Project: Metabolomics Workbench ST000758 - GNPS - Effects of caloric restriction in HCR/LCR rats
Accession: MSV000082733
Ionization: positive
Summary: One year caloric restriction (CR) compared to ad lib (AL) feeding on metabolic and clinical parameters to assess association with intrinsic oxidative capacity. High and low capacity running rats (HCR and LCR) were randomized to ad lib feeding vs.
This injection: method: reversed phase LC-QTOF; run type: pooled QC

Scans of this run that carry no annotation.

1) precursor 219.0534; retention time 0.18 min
54.985 3
56.964 3
71.949 3
98.970 100
116.979 7
158.987 22
159.024 19
176.996 7
177.033 8
203.132 3

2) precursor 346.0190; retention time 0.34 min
70.062 6
72.077 9
98.980 8
99.085 4
112.093 5
115.116 29
124.961 6
126.977 5
140.991 7
141.094 7
154.020 4
167.999 8
170.014 5
170.998 9
172.977 8
174.983 5
176.984 4
181.026 13
183.026 12
194.013 7
196.030 15
198.009 8
212.025 8
214.038 27
240.018 9
241.994 10
252.981 6
256.009 8
258.025 27
284.003 53
285.979 17
299.993 7
302.011 100
327.995 11
328.985 16
329.065 14

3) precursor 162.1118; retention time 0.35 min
57.033 15
58.065 14
59.071 12
60.080 59
85.025 49
102.087 41
103.034 100

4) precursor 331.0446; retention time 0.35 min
80.947 4
96.922 100
96.929 13
98.919 30
112.895 24
114.892 27
149.019 4
166.950 41
166.976 9
190.064 10
191.011 3
199.084 3
212.840 10
225.056 18
248.775 8
254.115 23
269.050 41
270.836 12
272.799 30
287.048 20
299.132 4

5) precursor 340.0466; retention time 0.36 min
71.039 21
111.113 4
112.897 83
114.891 18
114.908 18
116.889 38
157.121 25
179.039 40
181.046 4
208.015 24
241.995 10
279.104 22
282.019 17
286.775 100
299.166 17
323.106 57

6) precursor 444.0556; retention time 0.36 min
112.897 23
114.893 30
136.939 6
151.981 10
262.755 31
278.910 18
293.871 5
361.964 15
383.974 100
405.953 63
407.954 22

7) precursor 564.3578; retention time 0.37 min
112.895 73
114.893 24
136.940 100
137.944 17
186.825 14
218.943 57
219.937 12
219.952 22
234.915 15
244.785 16
246.791 15
260.762 18
268.830 34
270.831 30
284.982 18
286.804 14
292.878 38
294.872 28
300.943 55
301.947 51
316.924 34
317.920 50
318.724 22
383.962 21
398.918 35
399.938 12
465.946 31
465.966 12
466.777 38
481.916 43
481.941 23
490.551 12
490.691 12
490.785 12
547.333 35
564.356 86

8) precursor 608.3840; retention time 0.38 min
112.896 37
114.892 28
136.941 22
166.952 10
210.876 8
218.937 7
234.918 7
262.757 31
264.752 18
268.830 9
284.805 7
286.804 15
292.874 47
294.877 31
300.949 10
316.923 28
320.711 10
332.903 17
334.705 7
336.696 7
338.696 12
338.872 9
346.924 12
360.753 7
428.765 16
436.808 8
444.738 12
464.777 13
510.256 36
510.603 36
510.753 17
525.979 9
526.069 9
526.227 22
526.242 22
608.382 100

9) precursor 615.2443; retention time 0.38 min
112.895 21
114.894 18
136.940 29
138.938 24
218.945 12
220.944 12
234.916 13
236.912 16
270.828 17
276.904 11
278.899 7
292.876 31
294.876 34
307.016 11
315.136 7
316.916 16
318.918 26
320.919 14
332.888 9
334.884 10
334.897 16
336.898 7
374.890 9
398.912 10
416.897 19
418.901 10
434.841 23
456.889 10
514.870 16
516.670 11
516.867 61
524.211 14
532.817 15
532.852 7
597.234 48
615.244 100

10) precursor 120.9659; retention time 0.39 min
53.001 15
61.040 89
61.065 100
79.075 9
79.987 94

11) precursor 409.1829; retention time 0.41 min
112.896 7
114.893 13
136.941 6
138.935 1
176.877 1
210.870 2
212.870 8
212.969 2
234.918 2
245.127 1
308.849 3
309.014 1
310.846 27
310.949 1
409.183 100

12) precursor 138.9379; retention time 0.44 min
94.931 25
138.939 100

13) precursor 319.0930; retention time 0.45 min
94.930 11
122.926 3
136.940 47
138.938 79
176.875 4
176.934 2
218.943 20
220.942 40
221.036 3
234.907 2
236.917 23
274.911 11
319.095 100

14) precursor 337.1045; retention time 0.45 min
94.928 3
94.936 3
96.927 2
112.895 2
114.893 1
136.940 9
136.976 3
138.937 16
140.935 5
176.872 6
178.873 10
192.906 1
194.907 5
236.915 14
238.911 16
239.086 2
250.868 1
254.977 1
255.097 2
255.134 1
277.024 7
292.887 4
337.104 100

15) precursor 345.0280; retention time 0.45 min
94.931 4
104.990 2
112.895 2
136.942 5
136.977 10
170.021 3
178.870 1
180.965 4
198.017 2
213.042 2
216.023 2
242.009 4
245.123 5
247.044 1
247.103 1
247.116 1
257.035 3
258.935 7
262.919 2
262.975 5
262.991 2
263.039 3
271.099 1
285.052 12
300.983 3
301.018 6
328.089 3
345.028 100

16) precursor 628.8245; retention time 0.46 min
112.897 18
136.941 40
138.942 15
176.875 56
178.871 12
234.923 27
234.933 9
236.918 75
283.058 5
290.887 10
292.865 35
300.946 5
332.891 100
334.887 62
372.825 50
373.122 6
432.866 18
530.777 27
530.836 27
530.863 53
568.795 52
584.766 28

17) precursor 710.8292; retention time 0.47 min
176.877 20
234.917 5
324.214 12
514.869 23
612.822 100
612.858 8
650.780 17
675.178 17
710.820 45
710.831 18

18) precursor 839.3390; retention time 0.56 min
425.137 31
453.168 100
839.339 11

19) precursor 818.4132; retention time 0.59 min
119.086 11
135.081 3
281.138 5
387.179 24
404.206 13
415.211 100
432.237 49
818.408 21

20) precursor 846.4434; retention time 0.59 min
119.086 12
135.081 4
281.138 8
415.211 100
432.237 42
846.439 17

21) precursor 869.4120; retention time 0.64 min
453.167 40
454.171 61
455.168 100

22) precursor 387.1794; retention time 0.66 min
69.036 4
77.039 4
83.050 3
93.070 3
102.130 3
105.071 100
119.083 2
121.065 15
129.054 4
129.067 2
147.068 5
157.101 3
159.117 4
175.015 26
201.127 2
219.136 2
231.078 7
263.095 2
265.106 2
267.123 10
275.069 9
281.105 5
331.131 86
369.163 2

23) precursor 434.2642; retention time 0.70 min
107.086 4
108.090 2
119.086 48
120.090 30
121.093 8
129.055 2
135.081 18
136.084 13
137.087 5
281.138 3
282.142 6
283.144 8
399.206 2
416.215 4
417.218 100

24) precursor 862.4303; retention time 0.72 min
119.085 9
133.066 3
279.121 3
281.139 5
295.121 4
297.132 18
415.212 100
416.218 7
429.234 5
430.228 6
431.203 33
432.236 52
433.239 4
434.248 3
447.261 8
448.236 20
453.163 7
454.167 4
845.511 2
862.424 14

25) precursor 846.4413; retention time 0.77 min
119.086 10
135.081 3
281.139 7
415.211 100
432.238 31
846.440 12

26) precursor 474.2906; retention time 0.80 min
59.063 100
60.066 8
60.083 2
88.114 15
111.043 3
119.087 30
135.081 3
281.141 3
297.249 3
410.170 2
415.213 15
439.208 6
457.220 53
457.342 2
472.729 6

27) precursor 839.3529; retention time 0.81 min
425.147 46
453.165 100
455.170 2
839.352 24

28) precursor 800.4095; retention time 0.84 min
119.086 11
135.081 2
281.139 7
313.122 13
369.183 55
386.210 30
415.212 100
432.240 29
800.415 18

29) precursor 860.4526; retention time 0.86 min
119.086 8
133.101 3
281.137 5
415.215 19
429.228 100
432.243 7
437.189 6
446.103 2
446.191 3
446.255 63
453.163 3
454.170 3
798.143 3
798.174 3
860.463 20

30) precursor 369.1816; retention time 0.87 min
55.057 2
83.051 13
133.065 4
145.100 4
147.114 2
173.094 5
175.016 7
219.104 3
227.049 3
257.058 11
313.120 100
369.185 58

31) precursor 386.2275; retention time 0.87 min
83.051 8
133.066 5
145.102 3
173.097 6
175.016 6
219.103 3
227.049 3
257.058 9
313.121 94
369.184 100

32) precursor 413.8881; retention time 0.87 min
107.089 8
111.046 3
119.086 93
129.055 3
133.065 9
134.070 3
135.082 24
149.094 4
157.100 2
159.118 4
175.118 3
177.091 2
199.112 3
207.104 9
217.126 4
247.132 8
263.129 26
397.203 100

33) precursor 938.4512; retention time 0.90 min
395.098 8
415.208 11
416.211 10
417.223 4
451.164 100
507.232 16
523.335 3
524.255 59
524.346 8
667.115 2
876.281 3
938.448 25

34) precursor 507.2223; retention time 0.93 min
111.091 5
175.018 4
298.979 5
331.127 21
339.250 14
360.259 2
373.224 6
377.090 4
387.190 9
393.990 2
395.083 10
395.106 20
407.116 2
425.162 4
433.148 15
446.948 2
451.163 100
471.361 5
489.363 5
490.361 4

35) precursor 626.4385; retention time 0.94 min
230.247 100
279.237 3
295.233 4
415.205 3
470.706 5
506.324 2
566.285 7
566.325 7
573.449 3
609.447 2
626.441 62

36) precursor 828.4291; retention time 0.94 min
119.085 19
135.078 6
159.116 2
207.108 2
247.134 3
263.126 18
309.168 3
372.311 2
397.202 83
399.194 9
414.226 100
415.210 50
416.228 5
424.152 2
425.232 4
432.240 21
437.209 2
444.245 4
460.280 3
473.149 2
616.184 3
828.419 17

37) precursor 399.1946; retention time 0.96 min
83.050 4
119.086 19
175.017 3
199.078 3
227.047 11
235.148 4
237.160 4
256.965 3
283.108 8
287.067 19
299.164 8
338.974 6
339.229 2
343.128 100
356.972 3
357.236 3
381.326 3
399.194 58

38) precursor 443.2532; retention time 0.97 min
59.062 29
100.109 5
119.086 7
135.079 4
147.113 2
172.943 2
281.135 4
338.990 4
341.237 6
357.010 2
389.333 29
407.349 7
426.345 5
443.252 100

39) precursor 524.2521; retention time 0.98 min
331.130 11
339.036 2
377.090 8
387.191 7
395.100 30
433.150 7
451.164 100
507.226 9
524.251 11

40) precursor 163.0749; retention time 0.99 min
51.025 11
53.039 3
77.040 63
102.970 3
105.035 100
163.077 78
